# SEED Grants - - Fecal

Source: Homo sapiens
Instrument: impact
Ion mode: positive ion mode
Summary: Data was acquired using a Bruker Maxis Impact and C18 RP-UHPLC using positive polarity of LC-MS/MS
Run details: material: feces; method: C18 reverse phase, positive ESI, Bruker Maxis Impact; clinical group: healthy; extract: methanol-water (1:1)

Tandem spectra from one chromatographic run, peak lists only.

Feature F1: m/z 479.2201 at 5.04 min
│ mz │ Height % │
│ 93.070 │ 2 │
│ 119.086 │ 2 │
│ 121.101 │ 4 │
│ 130.066 │ 3 │
│ 131.086 │ 3 │
│ 133.099 │ 3 │
│ 135.116 │ 3 │
│ 143.085 │ 3 │
│ 145.099 │ 2 │
│ 147.117 │ 3 │
│ 149.095 │ 3 │
│ 159.117 │ 4 │
│ 162.112 │ 3 │
│ 165.127 │ 3 │
│ 173.130 │ 3 │
│ 180.099 │ 9 │
│ 190.085 │ 3 │
│ 193.122 │ 2 │
│ 249.109 │ 4 │
│ 261.102 │ 3 │
│ 261.142 │ 2 │
│ 276.122 │ 5 │
│ 277.129 │ 2 │
│ 305.134 │ 3 │
│ 330.208 │ 3 │
│ 335.186 │ 2 │
│ 356.243 │ 2 │
│ 357.245 │ 3 │
│ 459.260 │ 2 │
│ 461.331 │ 2 │
│ 463.232 │ 4 │
│ 463.346 │ 3 │
│ 476.266 │ 6 │
│ 476.326 │ 4 │
│ 477.278 │ 30 │
│ 479.221 │ 100 │

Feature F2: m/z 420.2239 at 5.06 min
│ mz │ Height % │
│ 109.101 │ 4 │
│ 119.085 │ 4 │
│ 130.064 │ 100 │
│ 131.067 │ 7 │
│ 133.100 │ 6 │
│ 135.116 │ 4 │
│ 145.100 │ 7 │
│ 147.116 │ 7 │
│ 159.116 │ 5 │
│ 161.131 │ 5 │
│ 166.085 │ 18 │
│ 168.101 │ 33 │
│ 173.131 │ 4 │
│ 180.101 │ 32 │
│ 199.146 │ 4 │
│ 213.161 │ 8 │
│ 215.176 │ 4 │
│ 227.178 │ 6 │
│ 241.191 │ 4 │
│ 253.194 │ 8 │
│ 255.209 │ 5 │
│ 293.183 │ 7 │
│ 295.141 │ 71 │
│ 296.143 │ 17 │
│ 349.286 │ 5 │
│ 367.298 │ 5 │
│ 385.306 │ 30 │
│ 386.309 │ 7 │
│ 417.219 │ 6 │
│ 417.257 │ 4 │
│ 417.351 │ 5 │

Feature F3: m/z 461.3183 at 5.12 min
│ mz │ Height % │
│ 95.086 │ 3 │
│ 105.034 │ 10 │
│ 109.101 │ 3 │
│ 119.086 │ 4 │
│ 121.100 │ 3 │
│ 125.096 │ 4 │
│ 131.085 │ 3 │
│ 133.100 │ 5 │
│ 135.077 │ 4 │
│ 135.118 │ 5 │
│ 137.094 │ 4 │
│ 145.100 │ 3 │
│ 147.115 │ 6 │
│ 149.022 │ 17 │
│ 149.059 │ 56 │
│ 149.095 │ 4 │
│ 150.063 │ 5 │
│ 159.115 │ 7 │
│ 161.132 │ 3 │
│ 163.111 │ 4 │
│ 168.111 │ 3 │
│ 180.100 │ 12 │
│ 185.132 │ 3 │
│ 193.086 │ 5 │
│ 227.124 │ 7 │
│ 243.057 │ 5 │
│ 301.150 │ 3 │
│ 305.130 │ 3 │
│ 385.308 │ 4 │
│ 403.169 │ 5 │
│ 441.256 │ 3 │
│ 445.254 │ 5 │
│ 458.312 │ 4 │
│ 459.230 │ 15 │
│ 459.265 │ 17 │
│ 461.318 │ 100 │

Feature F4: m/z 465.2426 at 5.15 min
│ mz │ Height % │
│ 81.071 │ 4 │
│ 105.070 │ 4 │
│ 107.084 │ 4 │
│ 119.086 │ 5 │
│ 121.098 │ 3 │
│ 125.095 │ 5 │
│ 131.084 │ 3 │
│ 133.099 │ 7 │
│ 135.079 │ 3 │
│ 145.100 │ 5 │
│ 147.115 │ 4 │
│ 149.022 │ 3 │
│ 149.060 │ 22 │
│ 151.112 │ 3 │
│ 157.102 │ 3 │
│ 159.118 │ 4 │
│ 161.132 │ 3 │
│ 163.147 │ 3 │
│ 175.110 │ 4 │
│ 180.100 │ 7 │
│ 233.076 │ 8 │
│ 249.110 │ 5 │
│ 261.145 │ 3 │
│ 277.064 │ 4 │
│ 295.152 │ 3 │
│ 305.135 │ 4 │
│ 347.106 │ 4 │
│ 355.260 │ 4 │
│ 381.092 │ 7 │
│ 403.173 │ 4 │
│ 413.298 │ 3 │
│ 462.250 │ 5 │
│ 462.320 │ 6 │
│ 463.228 │ 24 │
│ 463.262 │ 49 │
│ 465.243 │ 100 │

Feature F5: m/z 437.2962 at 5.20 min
│ mz │ Height % │
│ 141.065 │ 10 │
│ 204.172 │ 13 │
│ 267.204 │ 15 │
│ 276.193 │ 9 │
│ 339.225 │ 7 │
│ 435.267 │ 100 │
│ 437.294 │ 13 │

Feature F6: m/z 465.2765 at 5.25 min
│ mz │ Height % │
│ 107.085 │ 5 │
│ 119.085 │ 5 │
│ 121.100 │ 4 │
│ 125.095 │ 4 │
│ 133.100 │ 7 │
│ 145.098 │ 5 │
│ 147.117 │ 5 │
│ 159.117 │ 6 │
│ 161.131 │ 7 │
│ 171.116 │ 6 │
│ 173.131 │ 5 │
│ 263.077 │ 5 │
│ 297.162 │ 6 │
│ 347.109 │ 6 │
│ 413.301 │ 17 │
│ 462.253 │ 8 │
│ 463.189 │ 100 │
│ 463.262 │ 43 │
│ 465.278 │ 89 │

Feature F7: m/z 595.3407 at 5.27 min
│ mz │ Height % │
│ 124.075 │ 4 │
│ 180.100 │ 100 │
│ 181.103 │ 12 │
│ 303.167 │ 37 │
│ 304.170 │ 7 │
│ 470.259 │ 8 │

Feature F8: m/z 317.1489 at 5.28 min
│ mz │ Height % │
│ 105.033 │ 25 │
│ 120.080 │ 8 │
│ 121.088 │ 5 │
│ 124.076 │ 10 │
│ 138.089 │ 6 │
│ 149.058 │ 61 │
│ 150.061 │ 4 │
│ 180.100 │ 100 │
│ 181.104 │ 12 │
│ 192.137 │ 6 │
│ 196.063 │ 7 │
│ 206.047 │ 11 │
│ 222.041 │ 11 │
│ 224.058 │ 19 │
│ 240.052 │ 25 │
│ 242.067 │ 27 │
│ 246.152 │ 4 │
│ 258.061 │ 17 │
│ 314.338 │ 16 │
│ 315.342 │ 22 │

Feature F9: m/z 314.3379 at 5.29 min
│ mz │ Height % │
│ 105.033 │ 24 │
│ 107.085 │ 3 │
│ 119.083 │ 3 │
│ 120.081 │ 4 │
│ 121.088 │ 4 │
│ 124.075 │ 5 │
│ 138.090 │ 5 │
│ 149.059 │ 56 │
│ 150.061 │ 7 │
│ 158.189 │ 7 │
│ 162.090 │ 2 │
│ 180.100 │ 59 │
│ 181.102 │ 6 │
│ 184.204 │ 3 │
│ 196.062 │ 3 │
│ 202.215 │ 5 │
│ 204.031 │ 5 │
│ 206.047 │ 6 │
│ 214.074 │ 3 │
│ 222.042 │ 11 │
│ 224.057 │ 10 │
│ 228.143 │ 3 │
│ 237.145 │ 3 │
│ 240.051 │ 21 │
│ 242.068 │ 14 │
│ 245.070 │ 4 │
│ 246.151 │ 3 │
│ 258.062 │ 9 │
│ 314.339 │ 100 │

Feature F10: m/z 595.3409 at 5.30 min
│ mz │ Height % │
│ 124.075 │ 4 │
│ 180.100 │ 100 │
│ 181.103 │ 13 │
│ 303.167 │ 36 │
│ 304.170 │ 7 │
│ 470.259 │ 7 │

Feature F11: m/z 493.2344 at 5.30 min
│ mz │ Height % │
│ 95.086 │ 2 │
│ 109.100 │ 2 │
│ 165.088 │ 2 │
│ 180.100 │ 9 │
│ 249.108 │ 4 │
│ 305.134 │ 2 │
│ 339.266 │ 2 │
│ 347.125 │ 2 │
│ 365.134 │ 3 │
│ 458.322 │ 2 │
│ 465.248 │ 3 │
│ 473.277 │ 2 │
│ 490.308 │ 4 │
│ 491.291 │ 44 │
│ 493.235 │ 100 │

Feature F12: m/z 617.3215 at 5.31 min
│ mz │ Height % │
│ 146.057 │ 6 │
│ 148.072 │ 5 │
│ 180.100 │ 19 │
│ 202.082 │ 57 │
│ 203.085 │ 7 │
│ 281.159 │ 4 │
│ 303.167 │ 5 │
│ 313.148 │ 100 │
│ 314.152 │ 20 │
│ 315.164 │ 28 │
│ 316.166 │ 5 │
│ 325.148 │ 53 │
│ 326.152 │ 12 │
│ 327.163 │ 8 │
│ 490.224 │ 4 │
│ 540.000 │ 7 │
│ 615.307 │ 19 │
│ 617.323 │ 38 │

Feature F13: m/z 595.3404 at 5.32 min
│ mz │ Height % │
│ 124.075 │ 5 │
│ 180.100 │ 100 │
│ 181.103 │ 12 │
│ 303.167 │ 44 │
│ 304.170 │ 8 │
│ 343.161 │ 5 │
│ 470.259 │ 5 │

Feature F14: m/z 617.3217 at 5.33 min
│ mz │ Height % │
│ 146.057 │ 6 │
│ 148.072 │ 5 │
│ 180.100 │ 19 │
│ 202.082 │ 58 │
│ 203.085 │ 7 │
│ 281.159 │ 5 │
│ 303.166 │ 5 │
│ 313.149 │ 100 │
│ 314.151 │ 18 │
│ 315.164 │ 29 │
│ 316.167 │ 5 │
│ 325.148 │ 54 │
│ 326.152 │ 10 │
│ 327.163 │ 10 │
│ 367.155 │ 5 │
│ 490.224 │ 5 │
│ 540.000 │ 6 │
│ 615.307 │ 22 │
│ 617.322 │ 30 │

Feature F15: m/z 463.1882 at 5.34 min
│ mz │ Height % │
│ 107.085 │ 1 │
│ 125.096 │ 2 │
│ 133.100 │ 1 │
│ 135.116 │ 1 │
│ 143.084 │ 1 │
│ 145.100 │ 1 │
│ 147.115 │ 2 │
│ 149.059 │ 1 │
│ 153.127 │ 2 │
│ 161.130 │ 2 │
│ 180.100 │ 12 │
│ 181.107 │ 2 │
│ 191.101 │ 1 │
│ 227.125 │ 2 │
│ 233.075 │ 3 │
│ 243.081 │ 6 │
│ 249.108 │ 1 │
│ 255.152 │ 1 │
│ 295.118 │ 1 │
│ 297.165 │ 2 │
│ 301.148 │ 1 │
│ 303.162 │ 2 │
│ 341.149 │ 1 │
│ 347.107 │ 19 │
│ 348.111 │ 5 │
│ 349.140 │ 1 │
│ 365.132 │ 2 │
│ 367.150 │ 3 │
│ 443.265 │ 3 │
│ 446.323 │ 1 │
│ 460.270 │ 2 │
│ 460.319 │ 2 │
│ 461.180 │ 1 │
│ 461.248 │ 11 │
│ 461.279 │ 13 │
│ 463.188 │ 100 │

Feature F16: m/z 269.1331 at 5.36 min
│ mz │ Height % │
│ 79.054 │ 15 │
│ 93.070 │ 19 │
│ 95.086 │ 15 │
│ 104.070 │ 46 │
│ 105.071 │ 14 │
│ 107.083 │ 14 │
│ 109.102 │ 16 │
│ 117.069 │ 10 │
│ 119.085 │ 20 │
│ 121.100 │ 19 │
│ 128.984 │ 15 │
│ 129.069 │ 10 │
│ 131.085 │ 10 │
│ 133.101 │ 14 │
│ 143.082 │ 9 │
│ 145.100 │ 17 │
│ 147.116 │ 21 │
│ 149.061 │ 11 │
│ 157.099 │ 11 │
│ 159.116 │ 15 │
│ 161.129 │ 13 │
│ 165.083 │ 10 │
│ 183.029 │ 9 │
│ 199.061 │ 18 │
│ 201.041 │ 12 │
│ 209.118 │ 13 │
│ 210.128 │ 10 │
│ 213.165 │ 14 │
│ 215.017 │ 14 │
│ 219.137 │ 23 │
│ 228.141 │ 27 │
│ 237.149 │ 45 │
│ 246.148 │ 18 │
│ 249.145 │ 37 │
│ 267.154 │ 100 │
│ 269.135 │ 30 │

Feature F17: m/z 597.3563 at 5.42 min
│ mz │ Height % │
│ 180.100 │ 100 │
│ 181.103 │ 12 │
│ 305.181 │ 5 │
│ 595.338 │ 5 │
│ 597.352 │ 13 │

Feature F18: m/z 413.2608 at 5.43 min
│ mz │ Height % │
│ 93.070 │ 1 │
│ 105.070 │ 1 │
│ 107.084 │ 1 │
│ 109.101 │ 1 │
│ 119.084 │ 1 │
│ 121.100 │ 1 │
│ 122.096 │ 2 │
│ 123.079 │ 1 │
│ 133.099 │ 2 │
│ 135.116 │ 1 │
│ 145.101 │ 1 │
│ 147.115 │ 2 │
│ 149.130 │ 1 │
│ 151.111 │ 1 │
│ 159.115 │ 1 │
│ 161.131 │ 1 │
│ 167.104 │ 1 │
│ 173.130 │ 1 │
│ 175.146 │ 1 │
│ 185.132 │ 1 │
│ 187.145 │ 1 │
│ 199.147 │ 1 │
│ 201.161 │ 1 │
│ 209.115 │ 1 │
│ 213.161 │ 1 │
│ 215.178 │ 2 │
│ 216.181 │ 1 │
│ 292.188 │ 2 │
│ 337.246 │ 1 │
│ 355.258 │ 2 │
│ 392.745 │ 1 │
│ 401.241 │ 1 │
│ 401.750 │ 1 │
│ 410.257 │ 2 │
│ 411.266 │ 10 │
│ 413.261 │ 100 │

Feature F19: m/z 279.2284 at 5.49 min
│ mz │ Height % │
│ 79.056 │ 14 │
│ 81.070 │ 15 │
│ 91.055 │ 11 │
│ 93.070 │ 24 │
│ 95.085 │ 29 │
│ 105.069 │ 28 │
│ 107.085 │ 24 │
│ 109.101 │ 15 │
│ 119.085 │ 20 │
│ 121.100 │ 19 │
│ 131.083 │ 10 │
│ 133.100 │ 23 │
│ 135.114 │ 15 │
│ 137.053 │ 13 │
│ 144.060 │ 10 │
│ 145.100 │ 10 │
│ 147.116 │ 29 │
│ 149.129 │ 11 │
│ 161.133 │ 11 │
│ 170.077 │ 27 │
│ 171.084 │ 12 │
│ 177.084 │ 28 │
│ 178.090 │ 11 │
│ 184.091 │ 23 │
│ 191.099 │ 10 │
│ 197.099 │ 31 │
│ 198.106 │ 10 │
│ 204.105 │ 19 │
│ 207.051 │ 14 │
│ 216.124 │ 12 │
│ 217.073 │ 19 │
│ 225.131 │ 100 │
│ 231.087 │ 20 │
│ 257.104 │ 12 │
│ 269.101 │ 11 │
│ 271.120 │ 26 │

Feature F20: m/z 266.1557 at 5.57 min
│ mz │ Height % │
│ 81.071 │ 58 │
│ 93.069 │ 45 │
│ 95.084 │ 51 │
│ 105.068 │ 39 │
│ 107.086 │ 33 │
│ 109.102 │ 33 │
│ 119.084 │ 34 │
│ 121.102 │ 38 │
│ 131.085 │ 45 │
│ 133.100 │ 37 │
│ 133.990 │ 27 │
│ 135.116 │ 42 │
│ 145.102 │ 36 │
│ 147.116 │ 92 │
│ 150.060 │ 27 │
│ 159.112 │ 27 │
│ 161.130 │ 55 │
│ 164.060 │ 37 │
│ 170.078 │ 51 │
│ 171.031 │ 27 │
│ 175.074 │ 34 │
│ 176.078 │ 32 │
│ 189.040 │ 48 │
│ 197.046 │ 27 │
│ 198.100 │ 28 │
│ 204.113 │ 26 │
│ 207.049 │ 35 │
│ 209.052 │ 33 │
│ 215.055 │ 45 │
│ 217.074 │ 59 │
│ 221.067 │ 39 │
│ 225.131 │ 72 │
│ 231.089 │ 28 │
│ 249.144 │ 100 │
│ 253.109 │ 33 │
│ 257.106 │ 45 │

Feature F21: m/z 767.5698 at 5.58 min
│ mz │ Height % │
│ 309.254 │ 45 │
│ 310.258 │ 11 │
│ 337.249 │ 18 │
│ 338.251 │ 4 │
│ 339.264 │ 8 │
│ 355.258 │ 79 │
│ 356.262 │ 22 │
│ 357.274 │ 74 │
│ 358.277 │ 21 │
│ 373.269 │ 100 │
│ 374.273 │ 26 │
│ 375.280 │ 7 │
│ 379.110 │ 7 │
│ 379.204 │ 5 │
│ 391.279 │ 48 │
│ 392.283 │ 14 │

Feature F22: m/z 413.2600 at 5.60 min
│ mz │ Height % │
│ 107.085 │ 1 │
│ 109.101 │ 1 │
│ 119.085 │ 1 │
│ 121.100 │ 1 │
│ 133.100 │ 1 │
│ 135.116 │ 1 │
│ 145.099 │ 1 │
│ 147.115 │ 1 │
│ 149.131 │ 1 │
│ 159.114 │ 1 │
│ 161.131 │ 1 │
│ 173.131 │ 1 │
│ 199.146 │ 1 │
│ 201.161 │ 1 │
│ 213.161 │ 1 │
│ 215.177 │ 1 │
│ 309.254 │ 1 │
│ 310.258 │ 1 │
│ 337.247 │ 1 │
│ 355.258 │ 4 │
│ 356.262 │ 2 │
│ 357.271 │ 2 │
│ 392.241 │ 2 │
│ 392.744 │ 3 │
│ 393.245 │ 1 │
│ 401.248 │ 2 │
│ 401.750 │ 4 │
│ 402.251 │ 1 │
│ 410.254 │ 1 │
│ 411.215 │ 2 │
│ 413.261 │ 100 │

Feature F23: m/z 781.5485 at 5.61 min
│ mz │ Height % │
│ 309.253 │ 44 │
│ 310.257 │ 11 │
│ 337.248 │ 18 │
│ 338.251 │ 4 │
│ 355.258 │ 80 │
│ 356.262 │ 21 │
│ 373.268 │ 100 │
│ 374.272 │ 27 │
│ 391.279 │ 47 │
│ 392.282 │ 13 │

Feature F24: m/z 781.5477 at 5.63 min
│ mz │ Height % │
│ 309.253 │ 43 │
│ 310.257 │ 11 │
│ 337.248 │ 17 │
│ 338.251 │ 5 │
│ 355.258 │ 77 │
│ 356.261 │ 21 │
│ 373.268 │ 100 │
│ 374.272 │ 29 │
│ 391.279 │ 48 │
│ 392.282 │ 14 │

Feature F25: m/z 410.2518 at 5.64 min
│ mz │ Height % │
│ 95.085 │ 5 │
│ 107.084 │ 10 │
│ 109.101 │ 8 │
│ 119.084 │ 6 │
│ 121.100 │ 7 │
│ 133.100 │ 9 │
│ 135.116 │ 7 │
│ 145.100 │ 30 │
│ 147.115 │ 14 │
│ 149.131 │ 15 │
│ 159.115 │ 9 │
│ 161.130 │ 9 │
│ 163.146 │ 6 │
│ 173.130 │ 5 │
│ 185.130 │ 6 │
│ 199.145 │ 14 │
│ 201.160 │ 12 │
│ 213.160 │ 10 │
│ 215.176 │ 25 │
│ 227.141 │ 6 │
│ 227.177 │ 8 │
│ 245.151 │ 12 │
│ 309.253 │ 81 │
│ 310.257 │ 20 │
│ 319.238 │ 9 │
│ 337.248 │ 28 │
│ 338.250 │ 7 │
│ 355.258 │ 100 │
│ 356.261 │ 26 │
│ 373.268 │ 17 │
│ 392.242 │ 50 │
│ 392.744 │ 30 │
│ 393.242 │ 6 │
│ 401.246 │ 55 │
│ 401.748 │ 33 │
│ 402.250 │ 9 │

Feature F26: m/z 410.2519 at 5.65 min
│ mz │ Height % │
│ 107.085 │ 11 │
│ 109.100 │ 8 │
│ 119.085 │ 8 │
│ 121.100 │ 8 │
│ 133.100 │ 8 │
│ 135.115 │ 7 │
│ 145.099 │ 32 │
│ 147.115 │ 14 │
│ 149.130 │ 15 │
│ 159.115 │ 11 │
│ 161.131 │ 9 │
│ 163.147 │ 6 │
│ 185.129 │ 6 │
│ 187.145 │ 6 │
│ 199.145 │ 17 │
│ 201.161 │ 12 │
│ 213.161 │ 12 │
│ 215.177 │ 29 │
│ 227.140 │ 7 │
│ 227.176 │ 7 │
│ 245.151 │ 12 │
│ 309.253 │ 89 │
│ 310.256 │ 19 │
│ 319.238 │ 9 │
│ 327.263 │ 6 │
│ 337.248 │ 26 │
│ 338.252 │ 7 │
│ 355.258 │ 100 │
│ 356.261 │ 24 │
│ 373.269 │ 19 │
│ 392.241 │ 53 │
│ 392.743 │ 39 │
│ 393.245 │ 9 │
│ 401.247 │ 56 │
│ 401.748 │ 33 │
│ 402.249 │ 8 │

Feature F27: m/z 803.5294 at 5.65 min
│ mz │ Height % │
│ 373.268 │ 4 │
│ 401.247 │ 6 │
│ 410.252 │ 10 │
│ 410.754 │ 6 │
│ 411.247 │ 5 │
│ 413.260 │ 100 │
│ 414.263 │ 28 │
│ 415.266 │ 4 │
│ 605.387 │ 20 │
│ 605.889 │ 18 │
│ 606.390 │ 8 │

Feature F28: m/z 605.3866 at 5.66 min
│ mz │ Height % │
│ 309.253 │ 30 │
│ 310.256 │ 8 │
│ 337.247 │ 11 │
│ 355.258 │ 41 │
│ 356.261 │ 12 │
│ 373.268 │ 20 │
│ 374.272 │ 6 │
│ 392.242 │ 58 │
│ 392.744 │ 31 │
│ 393.246 │ 9 │
│ 400.239 │ 21 │
│ 400.741 │ 10 │
│ 401.247 │ 100 │
│ 401.749 │ 56 │
│ 402.249 │ 17 │
│ 409.244 │ 50 │
│ 409.746 │ 25 │
│ 410.252 │ 62 │
│ 410.753 │ 32 │
│ 411.254 │ 10 │
│ 418.249 │ 25 │
│ 418.751 │ 12 │
│ 419.253 │ 5 │
│ 426.245 │ 5 │
│ 429.223 │ 8 │
│ 445.219 │ 13 │
│ 447.235 │ 23 │
│ 448.238 │ 5 │
│ 465.245 │ 6 │
│ 605.387 │ 24 │

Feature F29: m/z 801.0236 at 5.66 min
│ mz │ Height % │
│ 355.258 │ 6 │
│ 373.268 │ 9 │
│ 391.278 │ 9 │
│ 401.247 │ 6 │
│ 409.245 │ 4 │
│ 410.251 │ 10 │
│ 410.753 │ 5 │
│ 411.245 │ 27 │
│ 412.248 │ 7 │
│ 413.260 │ 100 │
│ 414.263 │ 22 │
│ 604.379 │ 5 │
│ 605.387 │ 17 │
│ 605.889 │ 12 │
│ 606.390 │ 5 │

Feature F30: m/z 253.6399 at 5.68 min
│ mz │ Height % │
│ 93.070 │ 12 │
│ 95.085 │ 16 │
│ 105.069 │ 16 │
│ 107.085 │ 20 │
│ 109.100 │ 11 │
│ 119.085 │ 12 │
│ 121.100 │ 26 │
│ 133.099 │ 17 │
│ 145.099 │ 19 │
│ 146.994 │ 11 │
│ 147.115 │ 33 │
│ 157.098 │ 11 │
│ 159.115 │ 26 │
│ 161.130 │ 23 │
│ 163.087 │ 12 │
│ 169.053 │ 15 │
│ 171.115 │ 14 │
│ 173.130 │ 19 │
│ 187.145 │ 12 │
│ 192.115 │ 10 │
│ 195.100 │ 13 │
│ 197.048 │ 17 │
│ 201.120 │ 28 │
│ 201.162 │ 11 │
│ 204.106 │ 27 │
│ 205.105 │ 12 │
│ 210.124 │ 18 │
│ 213.162 │ 12 │
│ 214.109 │ 34 │
│ 215.056 │ 31 │
│ 223.114 │ 100 │
│ 224.121 │ 14 │
│ 232.120 │ 79 │
│ 233.066 │ 62 │
│ 241.124 │ 14 │
│ 247.084 │ 15 │
